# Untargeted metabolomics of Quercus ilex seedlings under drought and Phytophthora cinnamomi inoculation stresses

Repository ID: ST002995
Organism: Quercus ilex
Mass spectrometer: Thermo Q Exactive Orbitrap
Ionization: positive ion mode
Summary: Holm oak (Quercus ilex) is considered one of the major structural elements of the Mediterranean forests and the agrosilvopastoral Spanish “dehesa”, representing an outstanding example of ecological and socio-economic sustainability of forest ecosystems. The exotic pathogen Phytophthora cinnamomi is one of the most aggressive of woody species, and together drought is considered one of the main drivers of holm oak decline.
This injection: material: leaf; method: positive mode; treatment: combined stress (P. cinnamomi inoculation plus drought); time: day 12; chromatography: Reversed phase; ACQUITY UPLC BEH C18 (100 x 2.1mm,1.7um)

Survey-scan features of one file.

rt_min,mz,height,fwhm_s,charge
8.98,309.2785,1.0e6,4,-
8.98,103.0751,8.0e5,5,-
8.99,539.2820,4.6e6,6,1
8.99,655.3807,2.6e6,3,-
8.99,534.3268,8.6e5,6,-
8.99,337.2339,8.4e5,4,-
9.01,673.3916,3.1e6,4,1
9.01,91.0523,1.5e6,3,-
9.01,76.0737,1.3e6,3,-
9.01,225.1456,1.1e6,4,-
9.01,212.2369,9.1e5,3,-
9.02,363.2498,3.5e6,4,1
9.02,553.2974,2.5e6,3,1
9.02,517.2398,2.2e6,3,1
9.02,305.2473,1.8e6,4,-
9.03,249.1820,6.1e6,3,1
9.03,333.2030,2.0e6,6,1
9.03,303.1948,1.5e6,6,-
9.05,383.2761,4.4e6,4,1
9.06,241.1769,3.9e6,3,-
9.07,263.1977,2.0e6,5,-
9.07,292.2242,1.8e6,5,1
9.07,241.2158,8.2e5,8,-
9.09,221.1169,3.1e6,3,-
9.09,309.2055,2.7e6,3,-
9.09,277.1789,1.5e6,4,1
9.09,349.2707,8.7e5,4,-
9.10,673.3912,2.6e6,3,1
9.10,325.2708,2.2e6,7,1
9.10,553.2615,1.8e6,5,1
9.10,272.2579,1.6e6,3,-
9.10,290.2838,1.4e6,3,-
9.10,267.1562,1.1e6,3,-
9.12,539.2819,4.3e6,4,1
9.12,205.1947,9.9e5,4,-
9.12,345.2031,9.1e5,3,-
9.13,553.2969,2.6e6,4,1
9.13,381.2605,1.6e6,3,-
9.14,257.1508,1.2e6,2,-
9.16,331.1875,2.1e6,4,-
